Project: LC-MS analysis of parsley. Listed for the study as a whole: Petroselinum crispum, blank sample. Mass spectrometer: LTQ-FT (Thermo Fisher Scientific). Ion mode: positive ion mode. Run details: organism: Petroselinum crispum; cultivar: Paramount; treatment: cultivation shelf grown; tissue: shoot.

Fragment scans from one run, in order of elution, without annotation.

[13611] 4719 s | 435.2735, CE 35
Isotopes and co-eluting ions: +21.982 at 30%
strong (>30%): 253.2330 271.0649 417.0225
medium (5-30%): 147.0104 164.9185 217.2451 235.2470 399.2345

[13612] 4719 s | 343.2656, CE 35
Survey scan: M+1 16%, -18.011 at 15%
strong (>30%): 325.2915
weak (<5%): 307.3355

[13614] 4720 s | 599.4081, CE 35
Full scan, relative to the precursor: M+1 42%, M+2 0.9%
strong (>30%): 221.1920 391.4378 507.3675 581.4937
medium (5-30%): 180.9589 203.1900 211.2198 247.2342 281.2152 299.2490 327.3923 365.3645 373.3143 419.4916 427.3310 453.4690 543.3699 563.4265 580.8532
weak (<5%): 401.2360 441.3381 525.4935

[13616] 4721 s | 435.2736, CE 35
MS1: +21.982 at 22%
strong (>30%): 253.2240 271.0618 417.0330
medium (5-30%): 147.0095 217.2454 235.2069 398.9651
weak (<5%): 193.2332 339.3821 426.1349

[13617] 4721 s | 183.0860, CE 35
strong (>30%): 147.0067 165.0050
medium (5-30%): 129.0122 141.8577
weak (<5%): 69.0342 99.0157 111.0200 122.9935

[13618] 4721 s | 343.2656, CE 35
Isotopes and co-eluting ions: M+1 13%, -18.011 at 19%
strong (>30%): 325.3230
weak (<5%): 307.1850

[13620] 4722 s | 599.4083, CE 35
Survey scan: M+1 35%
strong (>30%): 221.1012 391.3843 507.3628 581.4853
medium (5-30%): 203.1509 207.1513 209.0892 211.1745 247.2343 281.1708 299.2082 365.2816 419.3806 427.3474 543.4045 563.4687 580.8820
weak (<5%): 311.2554 325.3533 359.3353 441.5208 453.3709

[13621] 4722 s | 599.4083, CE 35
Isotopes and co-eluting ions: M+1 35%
strong (>30%): 221.1213 391.2969 507.3851 581.4732
medium (5-30%): 203.0781 208.9787 222.1789 247.2736 299.2992 365.4407 392.3015 419.3973 427.3525 428.3633 441.4319 508.5413 563.5783 582.5170
weak (<5%): 185.0506 207.1570 211.1920 311.2538

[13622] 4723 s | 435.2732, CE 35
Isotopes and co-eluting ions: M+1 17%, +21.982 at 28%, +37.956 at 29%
strong (>30%): 253.2692 271.1076 417.0498
medium (5-30%): 146.9913 217.2309 235.2408
weak (<5%): 338.3022 339.2566 399.3472

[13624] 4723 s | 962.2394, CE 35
strong (>30%): 515.1735 736.9206 742.7798 814.4423 825.1923 834.4675 846.1667 881.4916 917.2498 918.1843 925.3187 943.3889
medium (5-30%): 338.1572 476.3462 633.6396 761.0933 767.6971 768.3791 885.4254 903.6636 908.2532 948.9828

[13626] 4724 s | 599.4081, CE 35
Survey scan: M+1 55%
strong (>30%): 221.0892 507.4808 581.5097
medium (5-30%): 203.1577 207.1983 209.2110 211.2017 247.0411 287.1484 299.2936 365.3037 373.3022 391.3335 419.3502 427.3927 441.3719 563.5114
weak (<5%): 181.1080 185.1784 311.3511 525.3765 543.3538

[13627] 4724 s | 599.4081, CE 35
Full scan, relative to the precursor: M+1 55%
strong (>30%): 221.0899 391.2977 507.3699 581.4797
medium (5-30%): 203.1630 207.2287 209.1353 222.1953 247.0842 281.1487 287.3269 299.1907 373.4171 392.4083 401.4877 419.2923 427.4097 508.4413 525.4268 543.5437 563.5089 582.5148

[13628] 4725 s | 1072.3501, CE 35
strong (>30%): 409.3865 844.3876 890.8951 908.7692 1040.5989 1053.7799
medium (5-30%): 322.1210 584.8928 642.5306 650.3657 714.9017 764.4718 845.4910 856.7334 910.9860 925.7139 937.8082 942.4999 964.6908 966.3011 982.8491 1054.6774

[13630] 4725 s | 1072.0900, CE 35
strong (>30%): 555.0009 561.4135 675.5225 801.5806 843.4253 869.8013 890.5615 901.0071 907.1669 908.6113 920.9795 937.1649 960.6686 1026.9197 1053.7190
medium (5-30%): 611.1331 836.0604 870.8831 872.6257 1010.8307 1018.4391

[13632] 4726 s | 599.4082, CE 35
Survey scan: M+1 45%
strong (>30%): 221.1008 391.2936 507.3915 581.4763
medium (5-30%): 203.1531 207.0512 222.1138 247.2200 281.1945 287.2137 299.3231 365.4496 373.2740 392.4180 419.3298 427.3663 441.3464 453.4097 508.4467 525.2794 563.4493 582.5217

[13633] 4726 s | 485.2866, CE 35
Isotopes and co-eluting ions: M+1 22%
strong (>30%): 467.2111
medium (5-30%): 227.1889 251.1957 292.6907 293.2949 317.2021 321.0211 325.3336 335.3123 355.6848 359.1752 377.3207 388.9749 392.7394 393.6622 426.4660 439.1549 449.3849 462.0571 468.3153 475.7319 476.6919

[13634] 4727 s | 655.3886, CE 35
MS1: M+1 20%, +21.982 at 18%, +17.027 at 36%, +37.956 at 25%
strong (>30%): 637.5012
medium (5-30%): 273.1903 409.0872 473.3954 482.9681 493.1642 499.3859 523.2344 534.2405 565.3334 569.8763 574.6174 581.4783 594.1904 595.5893 598.0649 611.4445 619.1965 623.5576 626.6313 636.4318 638.4018

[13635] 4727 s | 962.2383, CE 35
strong (>30%): 473.3597 534.2253 595.3948 641.2808 733.8129 791.4838 796.6355 819.5596 846.0738 861.3502 870.8549 877.9770 879.5394 893.5654 916.5314 917.3983 929.4053 934.3884 938.9562 943.8440
medium (5-30%): 787.8548 821.3779

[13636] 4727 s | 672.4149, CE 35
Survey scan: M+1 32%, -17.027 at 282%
strong (>30%): 587.2202 629.4803 653.7618 654.5280
medium (5-30%): 265.0797 293.2176 348.1769 365.2450 387.3531 417.3317 497.9040 506.9330 530.2720 535.1791 572.6294 583.9816 585.5265 589.5330 609.3401 611.3968 625.4221 635.4130

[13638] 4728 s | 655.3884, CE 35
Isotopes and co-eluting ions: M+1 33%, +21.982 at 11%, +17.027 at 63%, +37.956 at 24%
strong (>30%): 595.5792 623.4944 636.6724 637.5044
medium (5-30%): 265.1272 367.1874 483.3680 500.5926 539.1075 553.6967 563.6987 571.4810 581.5682 583.3495 590.6194 597.7060 600.6044 609.6703 611.6396 625.3627 626.4971 641.5330

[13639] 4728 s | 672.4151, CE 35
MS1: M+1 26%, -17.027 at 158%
strong (>30%): 573.6608 609.4394 654.3546 657.9266
medium (5-30%): 211.0887 213.1234 293.0375 428.0084 471.9205 513.4216 546.1931 587.1154 596.9410 612.2897 618.2488 626.3239 628.6248 635.9526 637.1389 653.2308 655.5861 657.2772

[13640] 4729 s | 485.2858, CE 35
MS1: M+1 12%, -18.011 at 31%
strong (>30%): 293.0397 467.1174
medium (5-30%): 199.1190 221.1205 241.1601 268.2628 287.3169 311.1758 323.2164 324.3162 341.2205 351.3439 362.4223 365.4143 389.1837 415.0094 430.4641 438.8427 441.2430 449.4772 462.2738 468.0785

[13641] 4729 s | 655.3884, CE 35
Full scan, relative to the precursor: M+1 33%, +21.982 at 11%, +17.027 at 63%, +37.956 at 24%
strong (>30%): 464.4449 637.8502
medium (5-30%): 389.3416 503.7676 513.5319 517.3562 551.2755 564.9395 578.4273 591.9353 596.4673 597.6204 609.6165 612.3245 616.8883 619.9261 624.4838 625.3862 634.5240 637.1339 638.8818 639.8162

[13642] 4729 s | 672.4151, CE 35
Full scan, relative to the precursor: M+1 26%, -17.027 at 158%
strong (>30%): 626.9910 629.2845 655.3311
medium (5-30%): 333.3712 350.8140 393.3547 449.9717 481.4892 491.4396 508.2193 509.5485 542.3265 569.6263 583.8597 586.4144 587.0813 615.4985 620.9374 641.1887 653.9509 656.5338 659.2990

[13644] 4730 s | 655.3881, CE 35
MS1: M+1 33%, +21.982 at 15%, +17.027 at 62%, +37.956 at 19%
strong (>30%): 636.6697 637.5965
medium (5-30%): 287.2338 331.1694 367.3520 430.3172 431.3536 473.1647 475.4880 483.4044 495.4107 501.7006 507.2507 561.2491 567.4059 595.4132 597.1396 610.5779 611.5322 613.1861 622.8427 627.1715

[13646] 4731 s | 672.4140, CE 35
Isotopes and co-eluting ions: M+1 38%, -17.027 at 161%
strong (>30%): 626.2896 654.4360
medium (5-30%): 340.9047 406.8659 454.4077 477.2907 490.3138 531.8412 544.2956 571.2982 575.3309 586.6950 594.8487 595.4557 612.7314 625.5936 627.0462 628.5835 653.5596 655.2591 658.5900 662.8847

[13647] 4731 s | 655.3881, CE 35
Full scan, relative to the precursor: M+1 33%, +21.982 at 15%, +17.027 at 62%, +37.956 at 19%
strong (>30%): 637.1976 638.2958
medium (5-30%): 347.3067 379.7855 444.9751 498.6573 500.5894 538.2504 539.2844 574.1785 583.2653 585.5272 586.6041 595.0432 596.7397 605.6779 612.3757 614.6685 620.8212 624.2990 633.5198 639.2872

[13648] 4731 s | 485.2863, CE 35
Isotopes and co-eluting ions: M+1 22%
strong (>30%): 293.0417 351.3184 466.2575 467.1162
medium (5-30%): 192.9058 217.8179 245.2385 295.1321 296.9465 333.3869 340.6733 373.2768 389.3648 410.9724 413.7757 429.2392 439.1521 443.7910 449.3035 453.7811 463.7668 468.2374

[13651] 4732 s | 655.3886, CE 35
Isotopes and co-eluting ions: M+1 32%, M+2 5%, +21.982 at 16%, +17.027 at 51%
strong (>30%): 597.4133 637.5197 638.4054
medium (5-30%): 375.9875 391.4021 448.1737 455.1488 462.2748 490.4967 515.5424 533.4727 554.8471 582.2139 584.1990 586.3717 589.0666 595.4146 609.8063 611.3779 628.5826 639.3124 647.4077

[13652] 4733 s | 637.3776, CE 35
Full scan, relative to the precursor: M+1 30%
strong (>30%): 313.3293 457.3762
medium (5-30%): 439.2170 475.2183 618.6398 619.5338
weak (<5%): 385.2585 409.4191
